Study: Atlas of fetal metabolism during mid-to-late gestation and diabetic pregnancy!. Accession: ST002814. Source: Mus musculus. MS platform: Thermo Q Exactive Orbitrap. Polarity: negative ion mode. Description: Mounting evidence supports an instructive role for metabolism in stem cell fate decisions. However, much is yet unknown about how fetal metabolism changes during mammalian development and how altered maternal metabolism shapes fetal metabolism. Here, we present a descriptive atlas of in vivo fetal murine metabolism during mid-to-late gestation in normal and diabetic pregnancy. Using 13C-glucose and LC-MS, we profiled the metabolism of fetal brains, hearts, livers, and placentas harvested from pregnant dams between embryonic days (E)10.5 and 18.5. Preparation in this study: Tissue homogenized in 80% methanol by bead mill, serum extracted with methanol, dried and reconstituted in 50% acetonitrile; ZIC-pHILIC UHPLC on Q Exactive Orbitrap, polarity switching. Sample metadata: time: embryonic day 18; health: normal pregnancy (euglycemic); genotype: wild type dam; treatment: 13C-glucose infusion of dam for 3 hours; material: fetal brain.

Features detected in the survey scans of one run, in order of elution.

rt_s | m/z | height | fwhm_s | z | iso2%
1540 | 244.1175 | 8.0e3 | 42 | - | -
1550 | 169.1214 | 1.3e4 | 60 | - | -
1554 | 182.9547 | 7.7e4 | 128 | - | -
1554 | 182.9363 | 5.7e4 | 42 | - | -
1554 | 167.0520 | 2.0e4 | 25 | - | -
1554 | 166.0598 | 1.9e4 | 28 | - | -
1554 | 281.1590 | 9.1e3 | 379 | - | -
1557 | 182.9786 | 2.3e4 | 56 | - | -
1561 | 166.0758 | 2.1e4 | 97 | - | -
1561 | 166.0819 | 8.2e3 | 42 | - | -
1564 | 72.9915 | 8.5e3 | 38 | - | -
1568 | 267.1076 | 1.0e4 | 184 | - | -
1571 | 166.0452 | 2.2e4 | 91 | - | -
1571 | 166.0468 | 1.8e4 | 38 | - | -
1571 | 236.9087 | 8.2e3 | 132 | - | -
1581 | 146.9856 | 8.6e3 | 55 | - | -
1585 | 183.0282 | 6.4e4 | 14 | - | -
1585 | 182.9347 | 6.3e4 | 45 | - | -
1585 | 166.0295 | 2.2e4 | 91 | - | -
1585 | 135.0281 | 1.2e4 | 268 | - | -
1585 | 223.0269 | 9.2e3 | 187 | - | -
1595 | 182.8968 | 5.5e4 | 28 | - | -
1595 | 167.0520 | 2.2e4 | 38 | - | -
1595 | 165.9958 | 1.8e4 | 41 | - | -
1599 | 168.0287 | 1.0e4 | 80 | - | -
1613 | 166.0597 | 2.1e4 | 73 | - | -
1616 | 106.0393 | 6.3e4 | 14 | - | -
1616 | 83.0234 | 1.2e4 | 35 | - | -
1620 | 182.9961 | 2.9e4 | 48 | - | -
1620 | 182.9269 | 2.2e4 | 38 | - | -
1620 | 166.0817 | 1.0e4 | 59 | - | -
1620 | 184.9933 | 9.9e3 | 21 | - | -
1623 | 182.9547 | 7.3e4 | 136 | - | -
1623 | 184.9280 | 1.1e4 | 73 | - | -
1623 | 120.9947 | 9.5e3 | 49 | - | -
1627 | 94.9913 | 1.8e4 | 52 | - | -
1630 | 183.0288 | 4.6e4 | 59 | - | -
1630 | 135.0645 | 9.8e3 | 73 | - | -
1641 | 148.9508 | 1.8e4 | 21 | - | -
1647 | 198.0754 | 8.0e3 | 132 | - | -
